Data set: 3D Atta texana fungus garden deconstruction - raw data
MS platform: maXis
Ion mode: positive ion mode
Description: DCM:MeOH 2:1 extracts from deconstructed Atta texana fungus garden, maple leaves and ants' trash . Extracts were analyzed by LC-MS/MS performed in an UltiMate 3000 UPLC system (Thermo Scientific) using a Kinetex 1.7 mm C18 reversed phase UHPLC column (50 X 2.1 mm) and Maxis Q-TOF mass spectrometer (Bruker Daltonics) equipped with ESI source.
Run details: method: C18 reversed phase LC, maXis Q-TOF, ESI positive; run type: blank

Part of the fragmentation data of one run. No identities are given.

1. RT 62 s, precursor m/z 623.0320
strong (>30%): 623.033 540.007 477.989
medium (5-30%): 558.016 541.009 475.994 457.985 455.985 415.974 413.977 395.965 393.971 373.964 351.960 331.955 289.942
weak (<5%): 353.956 290.927

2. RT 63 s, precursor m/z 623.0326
strong (>30%): 623.032 558.018 540.007 477.990
medium (5-30%): 541.008 478.986 475.995 457.986 455.987 415.974 413.978 393.970 351.961 331.955 290.930 289.944
weak (<5%): 395.967 291.938

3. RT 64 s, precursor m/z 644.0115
strong (>30%): 644.013
medium (5-30%): 602.012 597.946 582.026 542.005 466.952 413.969 379.153 340.921 338.915 246.990 231.205 206.960 166.072

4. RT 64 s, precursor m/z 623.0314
strong (>30%): 623.031 540.006 477.990
medium (5-30%): 558.017 541.009 478.985 475.994 457.983 455.989 415.972 413.976 393.971 351.962 331.953 289.942
weak (<5%): 395.966 329.959 125.991

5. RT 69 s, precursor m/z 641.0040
strong (>30%): 602.025
medium (5-30%): 560.128 475.958 466.901 455.990 377.971 376.840 279.053 136.030

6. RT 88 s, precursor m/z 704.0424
strong (>30%): 644.012
medium (5-30%): 679.971 644.995 602.026 183.152
weak (<5%): 520.003 501.126 442.928 261.071

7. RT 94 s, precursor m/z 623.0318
strong (>30%): 623.031 558.017 540.006 477.989
medium (5-30%): 541.009 475.993 457.982 455.988 415.972 413.976 393.971 353.956 351.958 331.953 289.944
weak (<5%): 395.967 373.964 333.949

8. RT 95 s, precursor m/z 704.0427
strong (>30%): 644.007
medium (5-30%): 657.979 645.010 602.010 589.053 569.986 491.839 457.436 434.860 417.024 408.905 374.988 360.992 296.979 203.080

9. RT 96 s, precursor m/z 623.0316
strong (>30%): 623.032 558.015 540.006 477.989
medium (5-30%): 541.008 475.994 457.985 455.988 415.971 413.978 393.970 353.960 351.959 331.953 289.945
weak (<5%): 478.991 395.968 287.949

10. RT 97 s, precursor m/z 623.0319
strong (>30%): 623.032 558.016 540.005 477.989
medium (5-30%): 541.007 475.994 457.983 455.987 415.973 413.976 393.971 373.964 353.955 351.959 331.953 289.944
weak (<5%): 290.927 269.938

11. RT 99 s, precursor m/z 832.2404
strong (>30%): 359.026 356.068 355.072 299.062 239.096 167.055
medium (5-30%): 429.086 415.038 373.072 361.027 344.982 303.027 300.063 285.010 281.052 240.098 225.044 168.062

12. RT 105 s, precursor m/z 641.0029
strong (>30%): 602.025 411.894
medium (5-30%): 477.967 405.194 398.946 361.198 248.860 239.066

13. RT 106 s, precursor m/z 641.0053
strong (>30%): 602.026 412.761 362.002 339.194
medium (5-30%): 442.056 351.010 276.904

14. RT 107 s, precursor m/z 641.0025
strong (>30%): 602.036
medium (5-30%): 636.947 588.737 500.943 499.084 491.954 369.882 326.174 255.092

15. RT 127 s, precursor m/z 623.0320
strong (>30%): 623.031 540.007 477.990
medium (5-30%): 558.017 541.012 475.995 457.986 455.987 415.972 413.977 393.972 353.957 351.960 331.954 289.945
weak (<5%): 478.985 290.928 269.935

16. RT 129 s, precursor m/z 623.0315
strong (>30%): 623.032 558.015 540.006 477.989
medium (5-30%): 541.009 475.994 457.984 455.987 415.972 413.977 393.970 353.955 351.959 331.955 289.944
weak (<5%): 333.948 290.928 287.947

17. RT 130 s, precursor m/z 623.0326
strong (>30%): 623.032 558.017 540.006 477.989
medium (5-30%): 541.010 478.993 475.994 457.981 455.988 415.973 413.977 393.971 353.954 351.961 331.953 289.944
weak (<5%): 373.964 269.938

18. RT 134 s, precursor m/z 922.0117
strong (>30%): 922.005
medium (5-30%): 789.994 749.858 713.958 677.972 654.973 644.003 622.025 581.243 414.984 337.100 321.124 297.130 293.145 255.063 241.136 225.113 219.018

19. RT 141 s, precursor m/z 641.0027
strong (>30%): 602.028
medium (5-30%): 603.023 572.759

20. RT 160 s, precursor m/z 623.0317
strong (>30%): 623.033 558.016 540.006 477.989
medium (5-30%): 541.008 475.994 457.984 455.988 415.974 413.977 393.970 353.954 351.960 331.954 290.927 289.943 287.947 269.937

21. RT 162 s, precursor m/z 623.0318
strong (>30%): 623.032 558.017 540.005 477.988
medium (5-30%): 541.010 475.994 457.984 455.986 415.973 413.976 393.971 351.960 331.954 289.944 287.947
weak (<5%): 478.988 395.969 290.928

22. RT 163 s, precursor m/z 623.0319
strong (>30%): 623.033 558.017 540.006 477.990
medium (5-30%): 541.011 475.994 457.983 455.989 415.972 413.975 393.972 353.956 351.959 331.953 289.943
weak (<5%): 559.018 478.987 373.966

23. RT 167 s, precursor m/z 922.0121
strong (>30%): 922.010
medium (5-30%): 697.977 671.157 644.011 356.071 338.132 266.883 258.032 233.071 232.147 180.061 167.059 123.116

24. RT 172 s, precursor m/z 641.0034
strong (>30%): 640.996 603.028 602.022 472.241 226.120
medium (5-30%): 581.996 571.254 544.947 428.994 329.079 325.160 227.124 208.133 198.127 170.051

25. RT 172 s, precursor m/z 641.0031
strong (>30%): 602.026 226.112
medium (5-30%): 603.024 591.008 569.160 566.271 472.236 425.138 388.975 347.021 345.114 340.033 333.976 325.005 289.111 251.127 227.114 217.060

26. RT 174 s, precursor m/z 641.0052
strong (>30%): 602.028
medium (5-30%): 603.056 602.500 582.015 519.996 434.866 428.037 427.809 402.188 375.196 362.942 359.193 357.170 337.188 332.943 271.082 227.163 195.110

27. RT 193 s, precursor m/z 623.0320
strong (>30%): 623.033 558.016 540.006 477.989
medium (5-30%): 541.008 478.989 475.994 457.980 455.988 415.972 413.976 393.970 353.956 351.962 331.953 291.940 289.944
weak (<5%): 287.947

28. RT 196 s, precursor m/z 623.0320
strong (>30%): 623.032 558.017 540.007 477.990
medium (5-30%): 541.006 478.988 475.996 457.982 455.987 415.971 413.977 393.970 351.961 333.949 331.954 329.958 289.944
weak (<5%): 353.957

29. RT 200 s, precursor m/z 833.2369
strong (>30%): 356.071 355.070 299.060 239.094 167.057
medium (5-30%): 415.041 373.083 361.023 359.030 357.070 301.061 300.064 281.053 240.092 226.047 225.041 224.075 221.082

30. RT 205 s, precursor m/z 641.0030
strong (>30%): 602.024 582.030
medium (5-30%): 603.039 468.246 449.026 413.059 388.920 341.151 338.098 338.037 336.999 315.147 289.978 241.042 229.105 219.019 146.059 116.070

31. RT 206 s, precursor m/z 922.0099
strong (>30%): 922.017
medium (5-30%): 831.769 789.968 644.012 622.027 590.785 535.014 464.031 317.025 303.103 301.083 287.083 225.048 179.102 172.034

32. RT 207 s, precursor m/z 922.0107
strong (>30%): 922.015
medium (5-30%): 797.174 757.026 605.782 542.710 392.963 305.135 299.144 279.115 176.065 153.020

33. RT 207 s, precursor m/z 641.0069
strong (>30%): 641.006 602.027 485.768 328.030 210.986 142.951
medium (5-30%): 617.962 600.350 577.908 519.025 517.979 433.001 397.014 387.068 385.258 367.237 262.172 233.135

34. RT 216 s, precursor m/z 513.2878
strong (>30%): 245.114
medium (5-30%): 486.264 473.286 472.290 456.264 455.259 427.272 355.169 342.182 330.218 233.166 227.098 217.138 209.086 199.143 195.113 171.148 120.083

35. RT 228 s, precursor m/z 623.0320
strong (>30%): 623.032 558.016 540.005 477.990
medium (5-30%): 541.010 475.993 455.988 415.974 413.977 393.970 373.963 353.955 351.959 331.954 289.943
weak (<5%): 457.983 290.929 269.934

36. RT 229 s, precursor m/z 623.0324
strong (>30%): 623.032 558.018 540.007 477.990
medium (5-30%): 541.010 478.987 475.995 457.985 455.987 415.972 413.975 393.971 351.959 331.955 289.943 287.947
weak (<5%): 353.957 269.936

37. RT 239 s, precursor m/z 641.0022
strong (>30%): 602.020
medium (5-30%): 603.011 595.888 533.052 495.186 455.036 385.027 355.123 323.204 305.084 292.926 238.129 221.076

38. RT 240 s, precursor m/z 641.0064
strong (>30%): 602.030
medium (5-30%): 640.999 603.035 582.000 442.855 416.965 387.882 360.214 343.024 331.005 309.047 140.918

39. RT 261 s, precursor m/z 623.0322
strong (>30%): 623.033 558.019 540.007 477.992
medium (5-30%): 541.010 478.988 475.994 455.987 415.972 413.977 393.971 351.960 331.953 289.943 287.948
weak (<5%): 457.984 395.969 353.954

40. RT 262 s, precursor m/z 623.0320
strong (>30%): 623.033 558.017 540.007 477.990
medium (5-30%): 541.012 478.987 475.993 457.985 455.986 415.972 413.978 395.966 393.972 351.961 331.955 289.945 287.946
weak (<5%): 290.928

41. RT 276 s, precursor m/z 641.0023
strong (>30%): 603.035 602.050 602.019 601.974 600.930 530.956 462.091 449.497 413.132 359.062 314.852 300.078 215.059 204.033 159.014

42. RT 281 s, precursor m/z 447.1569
strong (>30%): 199.076 171.045
medium (5-30%): 317.028 207.963 200.081 183.081 172.047
weak (<5%): 331.171 242.959 181.062 144.975 116.987

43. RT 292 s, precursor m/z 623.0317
strong (>30%): 623.032 558.016 540.006 477.989
medium (5-30%): 541.011 475.993 457.986 455.987 415.971 413.978 395.967 393.971 351.961 331.953 291.940 289.943
weak (<5%): 353.958 287.951

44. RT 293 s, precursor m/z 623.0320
strong (>30%): 623.033 558.017 540.006 477.989
medium (5-30%): 559.024 541.008 475.992 457.981 455.988 415.974 413.976 395.967 393.970 351.959 331.954 289.941
weak (<5%): 478.990 291.937

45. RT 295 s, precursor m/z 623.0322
strong (>30%): 623.032 558.017 540.007 477.989
medium (5-30%): 541.006 475.994 457.987 455.986 415.971 413.978 393.973 351.959 331.955 289.944
weak (<5%): 478.985 329.962

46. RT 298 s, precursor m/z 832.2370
strong (>30%): 373.084 355.071 299.059 239.096
medium (5-30%): 575.495 573.484 503.123 418.994 415.041 359.029 357.071 356.070 300.063 295.097 286.020 285.009 225.042 167.056

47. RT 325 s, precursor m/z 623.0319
strong (>30%): 623.032 558.018 540.006 477.989
medium (5-30%): 541.008 475.992 457.981 455.987 415.972 413.976 395.967 393.969 353.954 351.961 331.954 289.946 287.946 204.974

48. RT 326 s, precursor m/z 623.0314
strong (>30%): 623.031 558.017 540.006 477.989 475.992
medium (5-30%): 541.009 457.983 455.988 415.972 413.976 393.970 351.961 333.950 331.952 291.940 290.927 289.944 287.949

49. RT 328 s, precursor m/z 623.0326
strong (>30%): 623.031 558.016 540.005 477.989
medium (5-30%): 541.008 475.994 457.982 455.986 415.974 413.976 393.971 373.963 351.960 333.950 331.953 289.941
weak (<5%): 478.986 395.965

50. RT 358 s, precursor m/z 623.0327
strong (>30%): 623.032 558.017 540.006 477.989
medium (5-30%): 541.012 475.994 457.982 455.988 415.971 413.979 395.970 393.970 353.955 351.961 331.953 329.955 289.945 287.947

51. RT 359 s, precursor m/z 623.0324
strong (>30%): 623.033 558.016 540.006 477.989
medium (5-30%): 541.009 475.993 457.983 455.986 415.972 413.977 395.965 393.970 373.965 352.946 351.961 331.954 291.940 289.943

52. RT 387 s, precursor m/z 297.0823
strong (>30%): 283.030 266.998 225.043
medium (5-30%): 285.028 284.031 282.053 281.052 268.999 267.999 266.019 265.020 248.991 227.024 226.043
weak (<5%): 247.009

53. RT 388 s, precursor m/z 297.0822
strong (>30%): 283.031 266.997
medium (5-30%): 285.021 284.037 282.052 281.051 269.005 268.001 265.020 227.023 225.041
weak (<5%): 266.015 248.999 207.040

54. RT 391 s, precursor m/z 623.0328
strong (>30%): 623.032 558.017 540.007 477.990
medium (5-30%): 541.009 478.989 475.992 457.979 455.988 415.973 413.980 393.971 353.955 351.959 331.954 311.946 291.939 289.943

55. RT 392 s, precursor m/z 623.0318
strong (>30%): 623.033 558.014 540.007 477.989
medium (5-30%): 541.008 475.993 457.983 455.990 415.974 413.975 395.965 393.971 353.954 351.959 331.955 329.955 289.943 204.974

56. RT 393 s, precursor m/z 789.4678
strong (>30%): 789.463 198.975
medium (5-30%): 741.053 533.232 523.404 511.238 489.259 300.205 240.001 216.981 199.975 195.007 186.078 184.075 177.094 176.993 169.187 97.084

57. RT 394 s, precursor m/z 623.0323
strong (>30%): 623.031 558.016 540.007 477.989
medium (5-30%): 541.009 475.994 457.985 455.988 415.973 413.977 395.969 393.971 353.956 351.960 331.956 291.940 290.927 289.945

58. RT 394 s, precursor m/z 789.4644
strong (>30%): 789.461 198.973
medium (5-30%): 511.268 323.192 217.984 216.982 195.003 184.073 176.990 121.022
weak (<5%): 573.495 512.254 440.212 437.215 397.239 199.983

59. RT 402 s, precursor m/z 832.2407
strong (>30%): 575.502 573.485 355.071 239.095
medium (5-30%): 576.514 574.490 415.035 360.029 359.026 326.965 313.275 299.062 263.237 261.220 239.235 221.228 184.074 167.050

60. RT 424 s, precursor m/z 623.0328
strong (>30%): 623.032 558.018 540.006 477.990
medium (5-30%): 541.007 475.994 457.986 455.989 415.974 413.977 393.972 351.959 331.958 311.949 289.942
weak (<5%): 373.963 290.925 287.947
